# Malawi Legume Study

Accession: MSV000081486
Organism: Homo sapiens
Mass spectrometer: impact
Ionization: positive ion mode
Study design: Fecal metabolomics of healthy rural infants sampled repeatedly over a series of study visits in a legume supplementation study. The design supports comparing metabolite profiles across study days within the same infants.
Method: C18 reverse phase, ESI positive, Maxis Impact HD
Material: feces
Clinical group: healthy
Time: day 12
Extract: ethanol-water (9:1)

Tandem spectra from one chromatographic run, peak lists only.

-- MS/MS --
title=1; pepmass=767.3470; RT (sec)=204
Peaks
mz 343.1748; abundance 100
mz 385.1728; abundance 202
mz 501.1960; abundance 120
mz 519.1929; abundance 689
mz 520.1754; abundance 123
mz 520.2066; abundance 161
mz 643.2558; abundance 92
mz 703.4116; abundance 100
mz 765.3608; abundance 159
mz 767.3572; abundance 999

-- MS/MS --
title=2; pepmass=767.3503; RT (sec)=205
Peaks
mz 343.1596; abundance 202
mz 386.1945; abundance 86
mz 510.5943; abundance 91
mz 519.1967; abundance 999
mz 520.1976; abundance 468
mz 521.2012; abundance 156
mz 643.2762; abundance 106
mz 673.6691; abundance 86
mz 765.3436; abundance 137
mz 767.3441; abundance 435

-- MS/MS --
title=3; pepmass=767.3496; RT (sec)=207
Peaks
mz 164.0722; abundance 101
mz 343.1649; abundance 304
mz 344.1650; abundance 85
mz 519.1953; abundance 844
mz 520.2055; abundance 118
mz 579.9011; abundance 85
mz 593.3347; abundance 81
mz 643.2598; abundance 90
mz 765.3314; abundance 160
mz 767.3522; abundance 999

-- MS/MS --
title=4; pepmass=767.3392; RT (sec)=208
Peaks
mz 343.1649; abundance 370
mz 474.8197; abundance 100
mz 519.1989; abundance 999
mz 520.2143; abundance 199
mz 521.1924; abundance 162
mz 572.8949; abundance 100
mz 591.3170; abundance 196
mz 643.2651; abundance 103
mz 765.3329; abundance 333
mz 767.3467; abundance 756

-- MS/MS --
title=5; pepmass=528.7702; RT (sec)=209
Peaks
mz 134.0513; abundance 40
mz 141.1108; abundance 42
mz 161.1308; abundance 51
mz 301.8109; abundance 48
mz 375.1166; abundance 42
mz 457.2103; abundance 74
mz 457.7075; abundance 56
mz 504.0519; abundance 48
mz 508.3255; abundance 71
mz 528.7732; abundance 999

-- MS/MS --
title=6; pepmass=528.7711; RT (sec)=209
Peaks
mz 145.0470; abundance 54
mz 255.2062; abundance 36
mz 289.0938; abundance 30
mz 347.9935; abundance 31
mz 398.8150; abundance 35
mz 416.3492; abundance 47
mz 457.2037; abundance 32
mz 457.7155; abundance 46
mz 519.7487; abundance 69
mz 528.7750; abundance 999

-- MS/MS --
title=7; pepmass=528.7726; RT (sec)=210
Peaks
mz 161.1313; abundance 35
mz 163.0592; abundance 31
mz 220.1165; abundance 23
mz 325.1065; abundance 27
mz 416.3589; abundance 47
mz 453.7612; abundance 31
mz 457.2075; abundance 38
mz 519.7661; abundance 49
mz 520.7822; abundance 29
mz 528.7708; abundance 999

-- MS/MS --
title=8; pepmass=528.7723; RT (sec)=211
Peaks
mz 256.9545; abundance 86
mz 399.3491; abundance 81
mz 449.6813; abundance 83
mz 457.7401; abundance 73
mz 491.8987; abundance 88
mz 493.5221; abundance 91
mz 511.9834; abundance 75
mz 519.7741; abundance 81
mz 527.2457; abundance 73
mz 528.7675; abundance 999

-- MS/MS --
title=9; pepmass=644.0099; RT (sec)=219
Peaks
mz 116.0663; abundance 87
mz 331.0774; abundance 92
mz 416.0798; abundance 87
mz 449.0948; abundance 87
mz 503.5966; abundance 84
mz 509.3121; abundance 89
mz 512.2319; abundance 87
mz 519.1421; abundance 112
mz 578.4688; abundance 84
mz 644.0120; abundance 999

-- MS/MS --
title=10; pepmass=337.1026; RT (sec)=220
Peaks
mz 79.0881; abundance 34
mz 125.0819; abundance 56
mz 180.1071; abundance 36
mz 197.1228; abundance 36
mz 204.9955; abundance 48
mz 261.0424; abundance 35
mz 280.0477; abundance 35
mz 295.1921; abundance 36
mz 324.1447; abundance 111
mz 337.1033; abundance 999

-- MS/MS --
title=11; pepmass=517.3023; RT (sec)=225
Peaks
mz 126.0225; abundance 161
mz 208.0630; abundance 123
mz 227.1395; abundance 138
mz 319.2330; abundance 104
mz 388.0888; abundance 81
mz 462.2664; abundance 999
mz 463.2622; abundance 177
mz 464.2644; abundance 87
mz 480.2804; abundance 406
mz 498.2930; abundance 124

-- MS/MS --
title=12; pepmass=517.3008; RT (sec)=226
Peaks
mz 159.1148; abundance 137
mz 208.0654; abundance 198
mz 227.1505; abundance 183
mz 337.2505; abundance 353
mz 462.2665; abundance 999
mz 463.2681; abundance 240
mz 464.2660; abundance 181
mz 480.2706; abundance 393
mz 481.2804; abundance 198
mz 498.2903; abundance 191

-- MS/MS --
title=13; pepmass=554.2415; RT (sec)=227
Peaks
mz 379.0665; abundance 92
mz 441.1633; abundance 110
mz 466.6600; abundance 99
mz 466.9859; abundance 97
mz 494.4350; abundance 92
mz 500.2146; abundance 194
mz 518.2233; abundance 89
mz 537.2441; abundance 87
mz 538.2629; abundance 99
mz 554.2484; abundance 999

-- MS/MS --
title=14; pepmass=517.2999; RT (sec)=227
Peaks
mz 126.0208; abundance 195
mz 159.1164; abundance 130
mz 199.1467; abundance 163
mz 213.1607; abundance 139
mz 227.1406; abundance 133
mz 319.2419; abundance 159
mz 337.2544; abundance 321
mz 462.2668; abundance 999
mz 463.2681; abundance 323
mz 480.2771; abundance 323

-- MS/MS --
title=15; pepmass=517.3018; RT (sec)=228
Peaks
mz 126.0206; abundance 160
mz 227.1464; abundance 207
mz 319.2433; abundance 167
mz 337.2571; abundance 337
mz 338.2531; abundance 183
mz 462.2647; abundance 999
mz 463.2701; abundance 315
mz 480.2761; abundance 467
mz 481.2895; abundance 212
mz 498.2936; abundance 212

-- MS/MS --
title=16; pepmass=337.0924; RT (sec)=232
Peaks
mz 227.0225; abundance 403
mz 237.0791; abundance 580
mz 264.8872; abundance 467
mz 300.9187; abundance 548
mz 308.3627; abundance 451
mz 310.9118; abundance 564
mz 313.2035; abundance 467
mz 319.1538; abundance 419
mz 335.1492; abundance 548
mz 335.1809; abundance 999

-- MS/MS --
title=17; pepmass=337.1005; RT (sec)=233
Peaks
mz 85.0277; abundance 68
mz 159.0127; abundance 63
mz 215.9490; abundance 59
mz 221.1263; abundance 78
mz 260.8608; abundance 63
mz 280.1378; abundance 76
mz 283.1183; abundance 63
mz 299.3592; abundance 61
mz 331.2215; abundance 59
mz 337.1055; abundance 999

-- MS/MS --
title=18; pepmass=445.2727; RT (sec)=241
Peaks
mz 96.9308; abundance 141
mz 155.0607; abundance 120
mz 162.0133; abundance 148
mz 225.1084; abundance 110
mz 313.1450; abundance 106
mz 354.2405; abundance 141
mz 363.9711; abundance 103
mz 396.9521; abundance 130
mz 443.2473; abundance 117
mz 445.2766; abundance 999

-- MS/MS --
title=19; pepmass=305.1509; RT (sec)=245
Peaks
mz 98.9738; abundance 83
mz 119.0861; abundance 99
mz 158.9970; abundance 140
mz 177.0061; abundance 211
mz 209.0280; abundance 74
mz 237.1239; abundance 74
mz 245.1589; abundance 76
mz 287.1451; abundance 97
mz 296.1473; abundance 103
mz 305.1503; abundance 999

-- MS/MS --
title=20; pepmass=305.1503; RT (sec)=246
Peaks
mz 105.0715; abundance 157
mz 119.0858; abundance 100
mz 158.9974; abundance 114
mz 177.0084; abundance 197
mz 207.9171; abundance 114
mz 212.1536; abundance 100
mz 231.1168; abundance 107
mz 270.0811; abundance 100
mz 303.1279; abundance 107
mz 305.1501; abundance 999

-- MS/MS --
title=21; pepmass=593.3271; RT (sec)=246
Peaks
mz 115.8563; abundance 181
mz 155.0897; abundance 169
mz 343.1631; abundance 284
mz 344.1684; abundance 235
mz 346.1742; abundance 148
mz 405.0879; abundance 127
mz 527.2103; abundance 154
mz 590.3047; abundance 299
mz 591.3180; abundance 734
mz 593.3312; abundance 999

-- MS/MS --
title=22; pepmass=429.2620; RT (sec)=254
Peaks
mz 102.0691; abundance 19
mz 211.1454; abundance 20
mz 352.0981; abundance 24
mz 353.2476; abundance 43
mz 371.2635; abundance 39
mz 372.2530; abundance 26
mz 426.7527; abundance 57
mz 427.2489; abundance 20
mz 427.7542; abundance 37
mz 429.2615; abundance 999

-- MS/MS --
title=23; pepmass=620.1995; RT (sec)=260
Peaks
mz 80.0543; abundance 237
mz 89.0586; abundance 878
mz 102.0662; abundance 375
mz 124.0792; abundance 463
mz 133.0843; abundance 999
mz 146.0919; abundance 301
mz 155.0966; abundance 202
mz 177.1103; abundance 675
mz 199.1225; abundance 216
mz 221.1355; abundance 297

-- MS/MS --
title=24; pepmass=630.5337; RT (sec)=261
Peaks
mz 89.0581; abundance 752
mz 102.0657; abundance 295
mz 124.0790; abundance 296
mz 133.0832; abundance 999
mz 146.0914; abundance 245
mz 155.0972; abundance 201
mz 168.1045; abundance 207
mz 177.1086; abundance 555
mz 199.1221; abundance 209
mz 221.1350; abundance 248

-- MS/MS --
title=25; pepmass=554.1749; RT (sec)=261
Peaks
mz 80.0532; abundance 196
mz 87.0419; abundance 182
mz 89.0579; abundance 830
mz 102.0662; abundance 427
mz 124.0786; abundance 362
mz 133.0840; abundance 999
mz 146.0929; abundance 330
mz 155.0981; abundance 142
mz 177.1094; abundance 649
mz 221.1345; abundance 273

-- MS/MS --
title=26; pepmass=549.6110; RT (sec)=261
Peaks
mz 80.0533; abundance 330
mz 89.0583; abundance 839
mz 102.0662; abundance 386
mz 124.0788; abundance 406
mz 133.0835; abundance 999
mz 146.0908; abundance 403
mz 155.0968; abundance 265
mz 177.1096; abundance 634
mz 188.1006; abundance 175
mz 221.1342; abundance 207

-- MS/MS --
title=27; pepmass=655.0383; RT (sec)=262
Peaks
mz 80.0537; abundance 251
mz 87.0427; abundance 283
mz 89.0583; abundance 999
mz 102.0660; abundance 472
mz 124.0774; abundance 543
mz 133.0829; abundance 911
mz 144.0736; abundance 265
mz 146.0909; abundance 425
mz 177.1081; abundance 785
mz 221.1344; abundance 479

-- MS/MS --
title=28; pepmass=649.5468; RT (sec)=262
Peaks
mz 87.0435; abundance 431
mz 89.0577; abundance 935
mz 102.0662; abundance 301
mz 124.0782; abundance 544
mz 133.0832; abundance 999
mz 155.0954; abundance 239
mz 166.0882; abundance 211
mz 168.1051; abundance 219
mz 177.1091; abundance 617
mz 221.1331; abundance 198

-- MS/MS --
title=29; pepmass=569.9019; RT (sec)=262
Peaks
mz 89.0575; abundance 999
mz 102.0655; abundance 387
mz 124.0793; abundance 563
mz 133.0834; abundance 973
mz 144.0751; abundance 249
mz 146.0911; abundance 341
mz 155.0978; abundance 274
mz 166.0886; abundance 312
mz 177.1110; abundance 647
mz 221.1329; abundance 218

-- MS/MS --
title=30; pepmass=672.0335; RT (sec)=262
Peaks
mz 80.0535; abundance 303
mz 89.0581; abundance 999
mz 102.0655; abundance 344
mz 124.0772; abundance 470
mz 133.0826; abundance 960
mz 155.0962; abundance 331
mz 177.1083; abundance 696
mz 190.1162; abundance 269
mz 210.1141; abundance 223
mz 221.1349; abundance 226

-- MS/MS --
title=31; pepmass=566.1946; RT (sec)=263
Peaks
mz 80.0528; abundance 259
mz 87.0422; abundance 213
mz 89.0575; abundance 999
mz 102.0657; abundance 202
mz 124.0783; abundance 407
mz 133.0833; abundance 894
mz 146.0932; abundance 431
mz 155.0944; abundance 220
mz 177.1095; abundance 387
mz 221.1342; abundance 161

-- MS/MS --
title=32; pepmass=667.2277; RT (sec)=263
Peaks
mz 89.0579; abundance 749
mz 102.0655; abundance 295
mz 124.0791; abundance 275
mz 133.0838; abundance 999
mz 146.0909; abundance 317
mz 155.0973; abundance 224
mz 177.1092; abundance 507
mz 188.0986; abundance 158
mz 221.1335; abundance 248
mz 243.1500; abundance 187

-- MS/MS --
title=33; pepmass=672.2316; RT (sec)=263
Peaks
mz 87.0428; abundance 273
mz 89.0581; abundance 999
mz 102.0674; abundance 376
mz 124.0784; abundance 341
mz 133.0830; abundance 857
mz 144.0750; abundance 207
mz 146.0909; abundance 303
mz 177.1082; abundance 618
mz 199.1205; abundance 219
mz 221.1329; abundance 329

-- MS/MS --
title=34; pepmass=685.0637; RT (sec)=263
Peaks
mz 89.0580; abundance 983
mz 102.0639; abundance 457
mz 124.0774; abundance 343
mz 133.0834; abundance 999
mz 177.1106; abundance 778
mz 188.0980; abundance 394
mz 199.1217; abundance 353
mz 210.1102; abundance 424
mz 221.1361; abundance 491
mz 254.1373; abundance 345

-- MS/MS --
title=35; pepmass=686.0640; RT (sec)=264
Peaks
mz 80.0533; abundance 235
mz 89.0573; abundance 999
mz 102.0670; abundance 257
mz 124.0794; abundance 469
mz 133.0834; abundance 810
mz 146.0935; abundance 413
mz 177.1090; abundance 570
mz 188.1024; abundance 339
mz 199.1218; abundance 282
mz 243.1494; abundance 245

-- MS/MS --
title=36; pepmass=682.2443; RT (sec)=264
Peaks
mz 80.0542; abundance 237
mz 87.0423; abundance 283
mz 89.0579; abundance 999
mz 102.0659; abundance 245
mz 124.0792; abundance 364
mz 133.0827; abundance 752
mz 134.0871; abundance 250
mz 168.1047; abundance 317
mz 177.1094; abundance 643
mz 199.1199; abundance 274

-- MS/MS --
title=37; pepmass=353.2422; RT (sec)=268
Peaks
mz 131.0842; abundance 139
mz 133.1001; abundance 97
mz 143.0835; abundance 112
mz 145.0960; abundance 91
mz 157.0974; abundance 157
mz 159.1148; abundance 91
mz 209.1257; abundance 89
mz 237.1601; abundance 139
mz 253.1860; abundance 112
mz 353.2389; abundance 999

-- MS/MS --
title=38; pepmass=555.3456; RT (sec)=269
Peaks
mz 89.0590; abundance 261
mz 133.0854; abundance 182
mz 155.0953; abundance 159
mz 193.1178; abundance 168
mz 221.1351; abundance 162
mz 355.2597; abundance 999
mz 357.2692; abundance 643
mz 358.2838; abundance 188
mz 373.2674; abundance 959
mz 374.2699; abundance 203

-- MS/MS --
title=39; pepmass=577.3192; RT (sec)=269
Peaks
mz 133.0818; abundance 999
mz 144.0766; abundance 336
mz 179.1063; abundance 327
mz 221.1320; abundance 436
mz 274.1588; abundance 545
mz 294.8420; abundance 336
mz 361.6734; abundance 345
mz 401.0750; abundance 399
mz 433.0881; abundance 363
mz 529.2715; abundance 381

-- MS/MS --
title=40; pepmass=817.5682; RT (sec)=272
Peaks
mz 213.1598; abundance 39
mz 245.1495; abundance 40
mz 337.2466; abundance 45
mz 355.2569; abundance 999
mz 356.2604; abundance 246
mz 373.2670; abundance 570
mz 374.2705; abundance 153
mz 391.2767; abundance 42
mz 799.5576; abundance 60
mz 817.5684; abundance 201

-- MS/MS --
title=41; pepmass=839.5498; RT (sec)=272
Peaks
mz 355.2570; abundance 123
mz 356.2604; abundance 55
mz 373.2666; abundance 39
mz 431.2694; abundance 999
mz 432.2733; abundance 257
mz 433.2760; abundance 41
mz 449.2792; abundance 63
mz 632.4023; abundance 46
mz 632.9053; abundance 42
mz 839.5498; abundance 241

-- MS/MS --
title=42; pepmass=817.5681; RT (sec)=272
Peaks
mz 213.1600; abundance 46
mz 245.1493; abundance 43
mz 355.2569; abundance 999
mz 356.2599; abundance 265
mz 373.2667; abundance 740
mz 374.2698; abundance 196
mz 391.2769; abundance 68
mz 799.5580; abundance 96
mz 800.5591; abundance 51
mz 817.5680; abundance 306

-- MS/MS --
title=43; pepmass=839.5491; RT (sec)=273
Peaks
mz 355.2570; abundance 117
mz 356.2600; abundance 53
mz 373.2672; abundance 40
mz 431.2692; abundance 999
mz 432.2723; abundance 258
mz 433.2756; abundance 42
mz 449.2795; abundance 71
mz 465.2448; abundance 40
mz 632.4019; abundance 47
mz 839.5493; abundance 221

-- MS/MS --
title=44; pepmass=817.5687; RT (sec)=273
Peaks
mz 213.1596; abundance 39
mz 337.2460; abundance 43
mz 355.2570; abundance 999
mz 356.2602; abundance 244
mz 373.2672; abundance 747
mz 374.2702; abundance 192
mz 391.2770; abundance 66
mz 799.5587; abundance 101
mz 800.5612; abundance 60
mz 817.5688; abundance 350

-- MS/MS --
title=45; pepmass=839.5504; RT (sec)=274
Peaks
mz 355.2574; abundance 99
mz 356.2609; abundance 54
mz 373.2674; abundance 41
mz 431.2696; abundance 999
mz 432.2732; abundance 252
mz 433.2762; abundance 45
mz 449.2812; abundance 66
mz 465.2446; abundance 35
mz 632.4009; abundance 45
mz 839.5501; abundance 225

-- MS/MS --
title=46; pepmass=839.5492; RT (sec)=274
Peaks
mz 355.2556; abundance 93
mz 356.2611; abundance 54
mz 373.2677; abundance 45
mz 374.2700; abundance 42
mz 431.2695; abundance 999
mz 432.2729; abundance 267
mz 433.2765; abundance 42
mz 449.2792; abundance 76
mz 632.4021; abundance 30
mz 839.5534; abundance 256

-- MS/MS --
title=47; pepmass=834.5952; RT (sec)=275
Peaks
mz 355.2572; abundance 799
mz 356.2597; abundance 178
mz 373.2667; abundance 419
mz 426.3134; abundance 397
mz 427.3188; abundance 96
mz 431.2714; abundance 999
mz 432.2714; abundance 105
mz 632.4090; abundance 67
mz 817.5728; abundance 295
mz 818.5732; abundance 115

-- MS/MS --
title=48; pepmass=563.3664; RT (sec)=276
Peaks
mz 89.0562; abundance 83
mz 133.0815; abundance 133
mz 142.9382; abundance 93
mz 146.0895; abundance 83
mz 155.0949; abundance 90
mz 431.2792; abundance 73
mz 470.2294; abundance 88
mz 521.5790; abundance 74
mz 561.2839; abundance 78
mz 563.3685; abundance 999

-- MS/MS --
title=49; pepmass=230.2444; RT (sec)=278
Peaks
mz 109.0968; abundance 85
mz 117.9610; abundance 61
mz 150.9702; abundance 70
mz 157.0855; abundance 91
mz 169.9747; abundance 85
mz 179.0179; abundance 79
mz 188.9192; abundance 70
mz 209.1318; abundance 70
mz 221.0229; abundance 82
mz 230.2447; abundance 999

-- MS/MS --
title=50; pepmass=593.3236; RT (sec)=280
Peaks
mz 180.0996; abundance 983
mz 181.1016; abundance 108
mz 301.1527; abundance 291
mz 303.1653; abundance 999
mz 304.1723; abundance 188
mz 343.1605; abundance 213
mz 344.1682; abundance 266
mz 468.2466; abundance 228
mz 591.3056; abundance 119
mz 593.3199; abundance 155

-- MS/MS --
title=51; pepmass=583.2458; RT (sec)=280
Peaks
mz 215.1791; abundance 124
mz 222.1152; abundance 144
mz 269.1233; abundance 140
mz 297.1205; abundance 421
mz 299.1361; abundance 130
mz 449.1972; abundance 120
mz 463.1921; abundance 117
mz 470.0193; abundance 147
mz 471.2559; abundance 177
mz 583.2479; abundance 999

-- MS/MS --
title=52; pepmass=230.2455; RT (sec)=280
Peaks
mz 120.0703; abundance 95
mz 148.0848; abundance 58
mz 195.0278; abundance 81
mz 212.2348; abundance 53
mz 230.2436; abundance 999

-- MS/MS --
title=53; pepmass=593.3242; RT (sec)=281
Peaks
mz 164.0684; abundance 84
mz 180.0990; abundance 729
mz 181.1027; abundance 97
mz 301.1441; abundance 64
mz 303.1652; abundance 999
mz 304.1724; abundance 136
mz 343.1612; abundance 124
mz 344.1648; abundance 107
mz 468.2421; abundance 183
mz 593.3245; abundance 245

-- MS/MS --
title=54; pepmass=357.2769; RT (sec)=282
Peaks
mz 135.1136; abundance 255
mz 147.1181; abundance 261
mz 161.1307; abundance 158
mz 168.0445; abundance 123
mz 175.1479; abundance 199
mz 189.1534; abundance 144
mz 247.1673; abundance 126
mz 247.1858; abundance 138
mz 355.2475; abundance 261
mz 357.2728; abundance 999

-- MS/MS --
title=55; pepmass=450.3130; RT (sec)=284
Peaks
mz 76.0357; abundance 113
mz 149.1289; abundance 126
mz 201.1630; abundance 214
mz 215.1790; abundance 118
mz 229.1547; abundance 123
mz 325.2479; abundance 136
mz 339.2625; abundance 138
mz 414.2967; abundance 999
mz 415.2995; abundance 350
mz 432.3091; abundance 214

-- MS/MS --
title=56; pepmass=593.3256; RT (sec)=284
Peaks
mz 180.0991; abundance 999
mz 181.1023; abundance 217
mz 303.1624; abundance 759
mz 304.1689; abundance 223
mz 343.1559; abundance 265
mz 344.1678; abundance 259
mz 468.2386; abundance 198
mz 573.2721; abundance 136
mz 575.8967; abundance 131
mz 593.3255; abundance 179

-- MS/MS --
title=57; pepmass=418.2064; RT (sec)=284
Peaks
mz 130.0625; abundance 999
mz 131.0677; abundance 231
mz 229.1348; abundance 120
mz 289.1462; abundance 373
mz 301.1471; abundance 191
mz 360.7000; abundance 114
mz 383.0108; abundance 130
mz 383.9653; abundance 114
mz 406.0478; abundance 130
mz 418.2098; abundance 801

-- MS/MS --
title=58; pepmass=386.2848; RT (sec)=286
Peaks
mz 85.0265; abundance 154
mz 132.0942; abundance 81
mz 134.9229; abundance 76
mz 165.1577; abundance 86
mz 196.9567; abundance 99
mz 209.1086; abundance 76
mz 228.1168; abundance 76
mz 239.1280; abundance 76
mz 290.0656; abundance 76
mz 386.2853; abundance 999

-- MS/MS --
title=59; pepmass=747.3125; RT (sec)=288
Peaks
mz 239.1091; abundance 141
mz 299.1341; abundance 999
mz 300.1374; abundance 388
mz 301.1467; abundance 103
mz 368.6704; abundance 117
mz 461.1783; abundance 98
mz 462.1895; abundance 179
mz 585.2593; abundance 171
mz 618.0012; abundance 106
mz 694.7275; abundance 98

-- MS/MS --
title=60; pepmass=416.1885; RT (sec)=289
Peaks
mz 130.0611; abundance 215
mz 179.0885; abundance 111
mz 184.0755; abundance 118
mz 287.1364; abundance 249
mz 299.1338; abundance 135
mz 307.0916; abundance 114
mz 385.0819; abundance 111
mz 397.2736; abundance 145
mz 404.0947; abundance 128
mz 416.1888; abundance 999

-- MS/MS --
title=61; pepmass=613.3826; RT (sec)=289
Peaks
mz 141.0157; abundance 330
mz 201.1635; abundance 144
mz 255.2066; abundance 104
mz 257.2209; abundance 106
mz 365.3158; abundance 206
mz 383.3279; abundance 999
mz 384.3307; abundance 483
mz 401.3338; abundance 129
mz 559.3671; abundance 148
mz 577.3687; abundance 113

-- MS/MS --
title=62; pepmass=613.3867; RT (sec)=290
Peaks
mz 127.1099; abundance 127
mz 141.0171; abundance 183
mz 365.3141; abundance 277
mz 366.3173; abundance 117
mz 383.3246; abundance 999
mz 384.3264; abundance 377
mz 385.3304; abundance 96
mz 401.3406; abundance 203
mz 529.2108; abundance 86
mz 577.3645; abundance 286

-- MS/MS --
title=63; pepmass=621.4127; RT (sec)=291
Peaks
mz 245.9339; abundance 301
mz 246.9189; abundance 185
mz 247.9315; abundance 269
mz 289.9417; abundance 194
mz 311.9400; abundance 189
mz 331.9517; abundance 229
mz 393.9643; abundance 381
mz 415.9704; abundance 234
mz 539.9968; abundance 447
mz 621.4108; abundance 999

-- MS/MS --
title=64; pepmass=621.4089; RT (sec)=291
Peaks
mz 245.9322; abundance 135
mz 247.9258; abundance 78
mz 269.9325; abundance 93
mz 289.9386; abundance 105
mz 331.9463; abundance 107
mz 393.9605; abundance 82
mz 475.9866; abundance 136
mz 539.9946; abundance 233
mz 558.0117; abundance 94
mz 621.4101; abundance 999

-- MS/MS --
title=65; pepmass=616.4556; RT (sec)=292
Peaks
mz 213.1649; abundance 487
mz 227.9229; abundance 565
mz 243.9380; abundance 504
mz 245.9350; abundance 999
mz 247.9298; abundance 495
mz 274.9283; abundance 487
mz 413.2377; abundance 625
mz 475.9890; abundance 530
mz 477.9814; abundance 643
mz 539.9923; abundance 938

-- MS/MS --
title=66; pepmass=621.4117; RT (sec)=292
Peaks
mz 245.9339; abundance 127
mz 247.9267; abundance 87
mz 331.9483; abundance 89
mz 351.9534; abundance 104
mz 393.9683; abundance 87
mz 413.9708; abundance 143
mz 455.9815; abundance 120
mz 475.9863; abundance 100
mz 539.9993; abundance 220
mz 621.4104; abundance 999

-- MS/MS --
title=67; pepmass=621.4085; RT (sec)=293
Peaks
mz 245.9303; abundance 145
mz 247.9282; abundance 211
mz 287.9455; abundance 158
mz 351.9576; abundance 169
mz 393.9648; abundance 163
mz 413.9690; abundance 223
mz 455.9790; abundance 230
mz 540.0002; abundance 329
mz 558.0098; abundance 203
mz 621.4081; abundance 999

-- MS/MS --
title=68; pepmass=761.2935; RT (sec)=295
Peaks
mz 180.0980; abundance 103
mz 237.9288; abundance 85
mz 241.1281; abundance 101
mz 287.0354; abundance 92
mz 297.1192; abundance 273
mz 299.1357; abundance 703
mz 300.1484; abundance 135
mz 475.1653; abundance 999
mz 476.1604; abundance 347
mz 761.2866; abundance 103

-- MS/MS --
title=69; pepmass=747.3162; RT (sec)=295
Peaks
mz 257.1296; abundance 235
mz 295.1194; abundance 162
mz 299.1354; abundance 999
mz 392.9892; abundance 131
mz 450.7961; abundance 128
mz 461.1885; abundance 318
mz 462.1857; abundance 197
mz 558.0190; abundance 131
mz 586.2343; abundance 138
mz 744.2971; abundance 128

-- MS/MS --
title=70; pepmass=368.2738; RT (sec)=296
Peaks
mz 85.0255; abundance 124
mz 123.1119; abundance 68
mz 127.0725; abundance 60
mz 147.1168; abundance 58
mz 183.0192; abundance 64
mz 258.1439; abundance 72
mz 343.9346; abundance 60
mz 352.9214; abundance 62
mz 360.0122; abundance 74
mz 368.2744; abundance 999

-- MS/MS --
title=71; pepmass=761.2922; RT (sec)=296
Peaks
mz 180.0959; abundance 90
mz 242.1385; abundance 65
mz 299.1338; abundance 726
mz 300.1409; abundance 126
mz 457.1558; abundance 66
mz 475.1116; abundance 81
mz 475.1610; abundance 999
mz 476.1638; abundance 126
mz 583.2507; abundance 77
mz 759.2872; abundance 75

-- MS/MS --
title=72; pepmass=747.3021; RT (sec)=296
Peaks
mz 225.1004; abundance 135
mz 285.8416; abundance 145
mz 299.1358; abundance 999
mz 300.1371; abundance 132
mz 317.1433; abundance 145
mz 461.1828; abundance 360
mz 463.1936; abundance 151
mz 467.0220; abundance 170
mz 624.2519; abundance 125
mz 744.2787; abundance 209

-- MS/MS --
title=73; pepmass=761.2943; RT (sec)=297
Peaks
mz 177.1065; abundance 51
mz 241.1247; abundance 100
mz 281.1241; abundance 49
mz 299.1351; abundance 545
mz 300.1365; abundance 147
mz 475.1648; abundance 999
mz 476.1670; abundance 222
mz 477.1721; abundance 65
mz 759.2708; abundance 94
mz 761.2958; abundance 125

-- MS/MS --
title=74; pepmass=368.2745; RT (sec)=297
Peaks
mz 85.0250; abundance 193
mz 86.0943; abundance 73
mz 161.1310; abundance 80
mz 189.1547; abundance 73
mz 247.9354; abundance 85
mz 258.0916; abundance 90
mz 328.2626; abundance 73
mz 333.2029; abundance 73
mz 334.1175; abundance 83
mz 368.2763; abundance 999

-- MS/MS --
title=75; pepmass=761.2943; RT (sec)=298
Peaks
mz 241.1253; abundance 59
mz 272.1441; abundance 51
mz 297.1216; abundance 69
mz 299.1360; abundance 649
mz 300.1376; abundance 116
mz 475.1653; abundance 999
mz 476.1751; abundance 200
mz 640.2213; abundance 59
mz 759.2896; abundance 82
mz 761.2938; abundance 93

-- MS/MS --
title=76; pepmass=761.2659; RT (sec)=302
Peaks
mz 225.1002; abundance 62
mz 241.1263; abundance 96
mz 257.1298; abundance 69
mz 281.1277; abundance 65
mz 299.1358; abundance 999
mz 300.1389; abundance 239
mz 301.1420; abundance 79
mz 475.1635; abundance 969
mz 476.1744; abundance 296
mz 477.1724; abundance 76

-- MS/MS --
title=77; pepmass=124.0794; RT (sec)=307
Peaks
mz 84.9507; abundance 354
mz 88.0021; abundance 396
mz 95.0481; abundance 500
mz 109.0319; abundance 999

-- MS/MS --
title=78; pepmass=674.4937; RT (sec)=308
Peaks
mz 175.1341; abundance 463
mz 184.0672; abundance 358
mz 188.0990; abundance 421
mz 239.1236; abundance 358
mz 254.1219; abundance 326
mz 305.0860; abundance 400
mz 412.1103; abundance 347
mz 538.9650; abundance 379
mz 631.4339; abundance 326
mz 674.4965; abundance 999

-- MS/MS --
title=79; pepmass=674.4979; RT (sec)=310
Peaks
mz 123.0038; abundance 561
mz 166.0895; abundance 596
mz 206.9249; abundance 561
mz 299.1338; abundance 648
mz 336.1012; abundance 596
mz 401.0947; abundance 579
mz 461.9293; abundance 614
mz 509.7695; abundance 543
mz 633.9493; abundance 579
mz 674.5067; abundance 999

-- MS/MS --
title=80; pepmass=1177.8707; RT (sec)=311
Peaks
mz 215.1765; abundance 24
mz 339.2634; abundance 32
mz 357.2744; abundance 999
mz 358.2779; abundance 267
mz 359.2804; abundance 33
mz 375.2845; abundance 98
mz 376.2881; abundance 26
mz 785.5824; abundance 302
mz 786.5859; abundance 160
mz 787.5907; abundance 41

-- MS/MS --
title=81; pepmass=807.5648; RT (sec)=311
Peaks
mz 357.2743; abundance 602
mz 358.2777; abundance 178
mz 415.2762; abundance 999
mz 416.2786; abundance 263
mz 431.2433; abundance 110
mz 433.2857; abundance 333
mz 434.2918; abundance 85
mz 449.2507; abundance 375
mz 450.2526; abundance 88
mz 805.5147; abundance 71

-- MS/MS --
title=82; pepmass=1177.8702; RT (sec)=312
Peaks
mz 339.2639; abundance 34
mz 357.2743; abundance 999
mz 358.2776; abundance 253
mz 359.2800; abundance 31
mz 375.2847; abundance 104
mz 376.2870; abundance 23
mz 785.5826; abundance 319
mz 786.5864; abundance 166
mz 787.5880; abundance 43

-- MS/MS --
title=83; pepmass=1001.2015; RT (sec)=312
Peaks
mz 357.2736; abundance 999
mz 358.2783; abundance 254
mz 415.2761; abundance 593
mz 431.2410; abundance 259
mz 449.2515; abundance 559
mz 611.4239; abundance 211
mz 611.9261; abundance 193
mz 804.5582; abundance 210
mz 805.0620; abundance 193
mz 805.5242; abundance 235

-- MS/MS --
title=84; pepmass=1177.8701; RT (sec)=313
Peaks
mz 275.1962; abundance 33
mz 339.2605; abundance 33
mz 357.2745; abundance 999
mz 358.2776; abundance 247
mz 359.2820; abundance 46
mz 375.2868; abundance 136
mz 376.2849; abundance 33
mz 785.5820; abundance 408
mz 786.5857; abundance 222
mz 787.5892; abundance 51

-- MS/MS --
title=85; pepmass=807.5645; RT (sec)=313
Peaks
mz 357.2735; abundance 206
mz 358.2772; abundance 150
mz 415.2759; abundance 999
mz 416.2822; abundance 311
mz 417.2734; abundance 42
mz 431.2389; abundance 78
mz 433.2853; abundance 298
mz 434.2946; abundance 69
mz 449.2529; abundance 138
mz 805.5281; abundance 43

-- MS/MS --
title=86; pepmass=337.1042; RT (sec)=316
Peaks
mz 137.1322; abundance 45
mz 159.1184; abundance 52
mz 180.9534; abundance 48
mz 203.1574; abundance 53
mz 223.0914; abundance 66
mz 251.9364; abundance 48
mz 283.0967; abundance 41
mz 288.1655; abundance 72
mz 321.2498; abundance 75
mz 337.1012; abundance 999

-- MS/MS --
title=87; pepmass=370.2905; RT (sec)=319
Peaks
mz 85.0265; abundance 207
mz 117.0708; abundance 95
mz 268.2611; abundance 267
mz 306.2042; abundance 90
mz 307.0175; abundance 106
mz 311.2126; abundance 112
mz 318.1698; abundance 87
mz 355.2639; abundance 112
mz 368.2677; abundance 158
mz 370.2937; abundance 999

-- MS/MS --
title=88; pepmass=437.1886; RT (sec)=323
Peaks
mz 120.0080; abundance 57
mz 145.1304; abundance 74
mz 191.1518; abundance 67
mz 231.9064; abundance 61
mz 277.0379; abundance 76
mz 331.9489; abundance 61
mz 357.1588; abundance 89
mz 393.1299; abundance 61
mz 403.9027; abundance 63
mz 437.1890; abundance 999

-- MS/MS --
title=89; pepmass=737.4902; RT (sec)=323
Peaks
mz 137.0966; abundance 89
mz 174.9737; abundance 89
mz 184.0723; abundance 89
mz 345.9993; abundance 97
mz 411.4728; abundance 100
mz 433.2862; abundance 114
mz 437.7426; abundance 111
mz 653.4147; abundance 92
mz 687.9389; abundance 114
mz 737.4943; abundance 999

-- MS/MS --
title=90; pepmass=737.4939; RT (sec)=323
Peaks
mz 184.0719; abundance 121
mz 204.0777; abundance 63
mz 279.0095; abundance 61
mz 400.9745; abundance 61
mz 407.3890; abundance 76
mz 420.8576; abundance 68
mz 517.5561; abundance 63
mz 589.3892; abundance 66
mz 696.0140; abundance 63
mz 737.4940; abundance 999

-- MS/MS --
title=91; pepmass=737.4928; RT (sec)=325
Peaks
mz 154.9268; abundance 47
mz 332.9394; abundance 40
mz 420.9953; abundance 43
mz 497.0072; abundance 39
mz 569.8322; abundance 43
mz 579.6672; abundance 46
mz 625.3892; abundance 37
mz 645.9625; abundance 42
mz 734.5541; abundance 49
mz 737.4952; abundance 999

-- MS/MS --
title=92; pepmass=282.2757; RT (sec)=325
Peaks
mz 133.0697; abundance 124
mz 135.1170; abundance 69
mz 139.1152; abundance 75
mz 145.0686; abundance 81
mz 163.1432; abundance 78
mz 167.1687; abundance 72
mz 191.9024; abundance 87
mz 252.2596; abundance 159
mz 256.0000; abundance 72
mz 282.2740; abundance 999

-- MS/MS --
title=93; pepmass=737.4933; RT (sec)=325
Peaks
mz 268.9782; abundance 23
mz 286.9253; abundance 24
mz 350.7592; abundance 21
mz 372.0858; abundance 25
mz 394.2888; abundance 20
mz 439.0247; abundance 20
mz 520.0533; abundance 23
mz 525.0129; abundance 21
mz 662.7189; abundance 26
mz 737.4935; abundance 999

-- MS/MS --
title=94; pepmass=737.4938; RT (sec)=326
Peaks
mz 133.9766; abundance 30
mz 177.1378; abundance 26
mz 184.0709; abundance 31
mz 316.8748; abundance 27
mz 496.6860; abundance 28
mz 527.9364; abundance 31
mz 592.3722; abundance 29
mz 686.7509; abundance 32
mz 708.9116; abundance 32
mz 737.4979; abundance 999

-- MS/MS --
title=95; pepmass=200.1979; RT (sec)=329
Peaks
mz 95.0842; abundance 80
mz 102.0929; abundance 72
mz 123.0363; abundance 75
mz 128.0594; abundance 77
mz 156.0998; abundance 77
mz 177.9796; abundance 72
mz 185.1017; abundance 72
mz 197.0076; abundance 100
mz 198.1067; abundance 92
mz 200.1972; abundance 999

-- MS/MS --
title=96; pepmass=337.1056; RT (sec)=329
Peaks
mz 79.0541; abundance 46
mz 88.0808; abundance 53
mz 173.0462; abundance 61
mz 253.7624; abundance 48
mz 300.1419; abundance 46
mz 300.9290; abundance 53
mz 315.3850; abundance 66
mz 331.2079; abundance 72
mz 335.2143; abundance 116
mz 337.1020; abundance 999

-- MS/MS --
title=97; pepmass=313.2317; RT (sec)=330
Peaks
mz 133.0988; abundance 76
mz 139.1026; abundance 78
mz 149.0572; abundance 402
mz 159.1064; abundance 59
mz 200.0813; abundance 64
mz 212.9865; abundance 73
mz 272.7084; abundance 71
mz 279.2305; abundance 114
mz 294.1639; abundance 71
mz 313.2271; abundance 999

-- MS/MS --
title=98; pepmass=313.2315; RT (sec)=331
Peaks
mz 94.0673; abundance 93
mz 127.0708; abundance 90
mz 149.0155; abundance 68
mz 149.0591; abundance 288
mz 171.0836; abundance 68
mz 182.0936; abundance 105
mz 220.8852; abundance 85
mz 226.0922; abundance 70
mz 252.9704; abundance 85
mz 313.2315; abundance 999

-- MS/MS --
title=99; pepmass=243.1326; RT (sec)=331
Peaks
mz 118.9859; abundance 38
mz 160.0002; abundance 32
mz 206.1920; abundance 30
mz 209.0694; abundance 46
mz 212.1206; abundance 59
mz 216.1104; abundance 37
mz 220.9985; abundance 32
mz 226.1818; abundance 35
mz 226.2155; abundance 29
mz 243.1316; abundance 999

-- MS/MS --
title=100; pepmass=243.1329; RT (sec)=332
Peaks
mz 99.0788; abundance 35
mz 115.0453; abundance 37
mz 144.1024; abundance 53
mz 191.0674; abundance 39
mz 191.1752; abundance 46
mz 192.8886; abundance 46
mz 195.0305; abundance 42
mz 210.0018; abundance 53
mz 241.0272; abundance 51
mz 243.1352; abundance 999
